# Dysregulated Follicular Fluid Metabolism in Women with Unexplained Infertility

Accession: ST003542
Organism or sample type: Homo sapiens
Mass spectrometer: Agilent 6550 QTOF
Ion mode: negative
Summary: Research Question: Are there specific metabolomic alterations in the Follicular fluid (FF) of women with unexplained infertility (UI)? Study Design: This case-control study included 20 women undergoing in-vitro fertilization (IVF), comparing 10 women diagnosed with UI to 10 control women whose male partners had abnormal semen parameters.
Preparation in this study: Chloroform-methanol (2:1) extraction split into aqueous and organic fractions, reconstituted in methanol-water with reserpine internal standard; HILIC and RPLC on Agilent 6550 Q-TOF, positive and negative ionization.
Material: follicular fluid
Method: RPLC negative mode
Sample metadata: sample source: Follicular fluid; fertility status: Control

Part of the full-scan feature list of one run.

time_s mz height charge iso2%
626 232.981 2.4e3 - -
626 282.983 2.3e3 - -
626 326.989 2.3e3 - -
629 681.462 5.0e3 - -
629 625.495 4.7e3 - -
629 582.505 4.6e3 - -
629 368.991 3.4e3 - -
629 634.442 3.1e3 - -
629 342.989 3.0e3 - -
629 230.988 2.8e3 - -
629 314.987 2.6e3 - -
629 244.980 2.5e3 - -
629 258.992 2.5e3 - -
629 246.994 2.5e3 - -
629 154.989 2.4e3 - -
629 641.002 2.2e3 - -
629 621.002 2.2e3 - -
629 639.001 2.0e3 - -
629 681.000 1.9e3 - -
632 419.250 4.0e3 - -
632 624.410 3.9e3 - -
632 589.327 3.6e3 - -
632 588.436 3.2e3 - -
632 290.982 2.9e3 - -
632 354.990 2.8e3 - -
632 598.281 2.8e3 - -
632 406.993 2.7e3 - -
632 344.990 2.4e3 - -
632 544.314 2.4e3 - -
632 226.991 2.4e3 - -
632 420.994 2.2e3 - -
632 625.003 2.1e3 - -
636 590.207 4.1e3 - -
636 409.397 3.8e3 - -
636 278.985 2.9e3 - -
636 306.991 2.8e3 - -
636 860.596 2.8e3 - -
636 695.479 2.6e3 - -
636 412.993 2.6e3 - -
636 262.993 2.5e3 - -
636 547.001 2.4e3 - -
636 438.986 2.4e3 - -
636 551.000 2.4e3 - -
636 616.281 2.3e3 - -
636 312.992 2.3e3 - -
636 218.026 2.2e3 - -
636 705.505 2.1e3 - -
636 524.998 2.1e3 - -
639 626.421 3.6e3 - -
639 634.502 3.1e3 - -
639 669.470 2.9e3 - -
639 595.004 2.5e3 - -
639 328.985 2.3e3 - -
643 509.449 4.6e3 - -
643 636.451 3.6e3 - -
643 597.004 1.8e3 - -
650 798.502 3.3e3 - -
650 808.513 3.3e3 - -
650 807.512 2.6e3 - -
654 815.536 5.1e3 - -
654 814.510 3.8e3 - -
654 690.534 2.6e3 - -
654 483.281 2.5e3 - -
654 451.322 2.5e3 - -
654 475.360 2.1e3 - -
657 824.533 5.2e3 1 -
657 677.498 4.9e3 1 -
657 505.326 4.9e3 - -
657 757.545 3.8e3 1 -
657 713.542 3.6e3 - -
657 651.467 2.7e3 - -
657 874.479 1.6e3 - -
661 653.481 5.3e3 - -
661 666.539 3.6e3 - -
661 860.625 3.1e3 - -
661 703.512 3.0e3 - -
661 474.354 2.9e3 - -
661 760.513 2.8e3 - -
661 495.309 2.0e3 - -
664 694.569 5.3e3 1 -
664 479.342 4.0e3 - -
664 862.637 3.9e3 1 -
664 655.491 3.8e3 - -
664 707.514 2.8e3 - -
664 630.545 2.6e3 - -
664 661.429 2.5e3 - -
664 716.579 2.5e3 - -
664 876.557 2.0e3 - -
668 656.560 4.7e3 - -
668 631.495 4.6e3 - -
668 507.340 2.8e3 - -
674 786.546 4.8e3 1 107
674 718.526 3.2e3 - -
674 715.563 2.3e3 - -
674 866.534 1.7e3 - -
677 881.505 4.4e3 1 -
677 613.556 3.7e3 - -
677 809.523 2.7e3 - -
677 674.501 2.5e3 - -
682 702.534 2.7e3 - -
682 782.494 2.6e3 - -
686 801.595 4.7e3 - -
686 871.540 4.6e3 - -
686 853.630 3.4e3 - -
686 869.628 2.8e3 - -
686 868.624 2.5e3 - -
686 873.554 2.0e3 - -
686 314.982 1.5e3 - -
686 641.005 1.5e3 - -
691 872.565 4.3e3 - -
691 838.717 4.1e3 - -
691 576.999 1.8e3 - -
695 911.547 4.5e3 1 -
695 882.600 4.3e3 1 -
695 769.610 3.4e3 - -
695 913.564 2.5e3 - -
695 666.045 1.8e3 - -
695 743.593 1.8e3 - -
703 834.613 5.3e3 - -
703 817.621 3.1e3 - -
703 420.996 1.8e3 - -
708 809.597 1.8e3 - -
712 797.639 5.0e3 1 -
712 771.621 3.8e3 1 -
719 352.049 2.6e3 - -
724 262.031 4.4e3 - -
724 263.027 2.9e3 - -
729 837.629 5.0e3 - -
729 205.006 3.9e3 - -
729 204.012 2.8e3 - -
734 159.003 3.4e3 - -
734 984.725 3.0e3 - -
734 252.985 2.8e3 - -
738 230.982 3.3e3 - -
738 964.755 2.6e3 - -
738 493.377 1.9e3 - -
743 367.256 3.5e3 - -
743 578.291 2.2e3 - -
743 505.304 1.9e3 - -
743 381.271 1.9e3 - -
749 824.595 3.7e3 - -
749 206.999 2.2e3 - -
749 483.278 1.8e3 - -
754 423.318 3.7e3 - -
754 278.981 3.6e3 - -
754 193.081 2.6e3 - -
754 880.576 2.2e3 - -
754 557.304 2.2e3 - -
759 905.583 5.0e3 1 -
759 965.551 2.8e3 - -
759 508.875 2.8e3 - -
759 574.486 2.7e3 - -
763 838.620 2.1e3 - -
767 909.600 4.9e3 1 -
767 268.989 4.1e3 - -
767 444.994 3.4e3 - -
767 799.653 3.1e3 - -
767 967.557 2.5e3 - -
767 540.838 2.5e3 - -
772 908.598 3.9e3 - -
772 382.992 3.9e3 - -
772 542.836 3.4e3 - -
772 272.989 3.4e3 - -
772 687.004 3.1e3 - -
772 544.833 2.8e3 - -
772 881.557 2.7e3 - -
772 229.991 2.6e3 - -
772 863.655 2.5e3 - -
772 893.585 2.3e3 - -
777 901.006 2.1e3 - -
777 927.012 2.1e3 - -
777 963.539 1.9e3 - -
783 232.980 3.6e3 - -
783 273.009 2.5e3 - -
783 174.995 2.4e3 - -
788 238.992 2.8e3 - -
788 232.998 2.6e3 - -
793 583.245 3.9e3 - -
793 879.570 3.0e3 - -
801 850.548 5.1e3 1 -
801 218.982 3.5e3 - -
801 937.013 2.3e3 - -
801 943.008 2.1e3 - -
801 800.523 2.1e3 - -
801 893.010 2.0e3 - -
805 298.990 5.1e3 - -
805 222.993 3.9e3 - -
805 270.988 3.7e3 - -
805 241.003 3.2e3 - -
811 290.989 4.1e3 - -
811 727.005 2.9e3 - -
811 208.980 2.5e3 - -
815 685.004 3.5e3 - -
815 740.521 2.1e3 - -
820 208.998 3.4e3 - -
820 233.859 2.6e3 - -
820 941.009 2.0e3 - -
825 268.992 4.5e3 - -
825 735.508 2.5e3 - -
830 267.002 4.6e3 - -
830 288.995 3.2e3 - -
830 237.085 2.8e3 - -
830 223.015 2.2e3 - -
835 225.840 1.9e3 - -
840 616.279 2.0e3 - -
845 299.008 4.5e3 - -
845 843.530 4.1e3 - -
845 238.989 3.3e3 - -
845 273.009 2.8e3 - -
845 929.013 2.0e3 - -
845 271.012 1.9e3 - -
851 167.014 2.9e3 - -
851 255.226 2.1e3 - -
851 921.009 2.0e3 - -
857 578.291 2.1e3 - -
862 244.979 4.8e3 - -
862 915.012 2.3e3 - -
862 911.013 1.9e3 - -
867 219.000 2.6e3 - -
867 590.247 2.5e3 - -
867 912.444 2.5e3 - -
867 957.009 2.2e3 - -
872 326.991 4.0e3 - -
872 824.555 3.3e3 - -
872 154.923 3.0e3 - -
872 868.545 2.9e3 - -
872 806.551 2.5e3 - -
872 887.010 2.3e3 - -
872 168.987 1.9e3 - -
878 855.562 4.4e3 - -
878 490.994 4.1e3 - -
878 196.997 2.8e3 - -
878 877.486 2.4e3 - -
878 947.013 2.2e3 - -
883 428.989 4.6e3 - -
883 848.565 3.7e3 - -
883 270.996 3.5e3 - -
888 768.528 3.0e3 - -
888 934.438 1.9e3 - -
893 260.990 4.1e3 - -
893 910.434 3.2e3 - -
893 417.063 2.9e3 - -
893 888.531 2.2e3 - -
893 269.832 2.2e3 - -
893 961.013 2.1e3 - -
898 207.000 2.9e3 - -
898 800.522 2.2e3 - -
903 352.988 5.1e3 - -
903 862.521 2.1e3 - -
908 222.995 3.9e3 - -
908 206.985 3.0e3 - -
908 158.983 2.3e3 - -
908 174.994 2.3e3 - -
914 270.983 4.0e3 - -
914 152.992 3.6e3 - -
914 887.540 2.4e3 - -
914 953.012 2.2e3 - -
918 348.990 5.2e3 - -
918 342.988 5.2e3 - -
918 314.982 5.0e3 - -
918 408.990 4.9e3 - -
918 402.992 4.6e3 - -
918 506.995 4.4e3 - -
918 902.498 2.8e3 - -
918 870.548 2.4e3 - -
923 328.989 4.5e3 - -
923 880.509 4.3e3 1 -
923 874.475 3.4e3 - -
923 744.538 2.6e3 - -
928 232.981 5.1e3 - -
928 851.482 4.2e3 - -
928 458.993 4.1e3 - -
928 908.433 2.7e3 - -
928 904.506 2.6e3 - -
928 857.596 2.4e3 - -
932 386.992 5.0e3 - -
932 876.481 4.3e3 - -
932 879.507 3.1e3 - -
939 294.988 4.6e3 - -
939 938.462 2.5e3 - -
939 860.503 2.3e3 - -
939 778.536 2.2e3 - -
943 661.002 3.6e3 - -
943 206.992 2.6e3 - -
943 936.454 2.4e3 - -
943 913.010 2.2e3 - -
949 969.011 1.9e3 - -
953 230.998 4.0e3 - -
953 853.479 3.3e3 - -
953 238.987 2.7e3 - -
953 959.010 1.9e3 - -
959 657.001 3.6e3 - -
964 516.995 3.7e3 - -
964 590.246 2.3e3 - -
964 223.015 2.2e3 - -
973 270.977 4.5e3 - -
978 196.997 2.9e3 - -
983 168.829 3.7e3 - -
983 170.828 3.5e3 - -
983 172.828 3.4e3 - -
983 159.843 2.7e3 - -
983 132.882 2.6e3 - -
988 205.834 3.5e3 - -
988 269.832 3.2e3 - -
988 271.828 3.0e3 - -
994 822.615 4.1e3 - -
994 846.620 3.1e3 - -
994 188.993 2.5e3 - -
1000 488.994 5.2e3 - -
1000 260.989 4.7e3 - -
1000 320.989 4.6e3 - -
1000 843.007 4.2e3 - -
1000 208.998 3.3e3 - -
1000 164.993 3.0e3 - -
1005 693.002 5.4e3 - -
1005 709.004 5.4e3 - -
1005 649.000 5.3e3 - -
1005 815.007 5.3e3 - -
1005 671.002 5.2e3 - -
1005 759.005 5.2e3 - -
1005 210.993 5.2e3 - -
1005 769.003 5.2e3 - -
1005 140.991 5.2e3 - -
1005 707.003 5.1e3 - -
1005 779.005 5.1e3 - -
1005 675.001 5.1e3 - -
1005 667.003 5.1e3 - -
1005 691.003 5.1e3 - -
1005 783.005 5.0e3 - -
1005 144.989 5.0e3 - -
1005 745.004 5.0e3 - -
1005 811.006 5.0e3 - -
1005 703.003 4.9e3 - -
1005 847.008 4.9e3 - -
1005 795.005 4.9e3 - -
1005 807.006 4.9e3 - -
1005 725.004 4.9e3 - -
1005 805.006 4.9e3 - -
1005 765.005 4.9e3 - -
1005 717.002 4.9e3 - -
1005 653.001 4.8e3 - -
1005 833.007 4.8e3 - -
1005 801.006 4.8e3 - -
1005 753.005 4.8e3 - -
1005 713.002 4.8e3 - -
1005 809.006 4.8e3 - -
1005 757.004 4.8e3 - -
1005 829.008 4.8e3 - -
1005 773.005 4.8e3 - -
1005 128.992 4.8e3 - -
1005 787.005 4.8e3 - -
1005 763.004 4.8e3 - -
1005 735.004 4.8e3 2 -
1005 202.989 4.7e3 - -
1005 797.006 4.7e3 - -
1005 819.007 4.7e3 - -
1005 755.004 4.7e3 - -
1005 739.004 4.7e3 - -
1005 775.005 4.6e3 - -
1005 238.991 4.6e3 - -
1005 723.004 4.6e3 - -
1005 793.005 4.6e3 - -
1005 785.007 4.6e3 - -
1005 781.005 4.5e3 - -
1005 731.003 4.5e3 - -
1005 791.006 4.5e3 - -
1005 206.984 4.5e3 - -
1005 865.009 4.5e3 - -
1005 777.005 4.4e3 - -
1005 823.007 4.4e3 - -
1005 685.001 4.4e3 - -
1005 861.009 4.4e3 - -
1005 803.006 4.3e3 - -
1005 839.007 4.3e3 - -
1005 821.007 4.3e3 - -
1005 817.007 4.3e3 - -
1005 813.004 4.3e3 - -
1005 859.008 4.3e3 - -
1005 825.006 4.2e3 - -
1005 827.006 4.2e3 - -
1005 234.992 4.1e3 - -
1005 767.005 4.1e3 - -
1005 845.007 4.1e3 - -
1005 841.008 4.1e3 - -
1005 771.004 4.0e3 - -
1005 873.009 4.0e3 - -
1005 849.008 4.0e3 - -
1005 837.007 4.0e3 - -
1005 749.004 3.9e3 - -
1005 831.006 3.9e3 - -
1005 853.008 3.9e3 - -
1005 851.007 3.9e3 - -
1005 176.993 3.9e3 - -
1005 871.008 3.9e3 - -
1005 207.000 3.8e3 - -
1005 863.008 3.8e3 - -
1005 869.008 3.7e3 - -
1005 893.008 3.6e3 - -
1005 929.007 3.5e3 - -
1005 835.007 3.5e3 - -
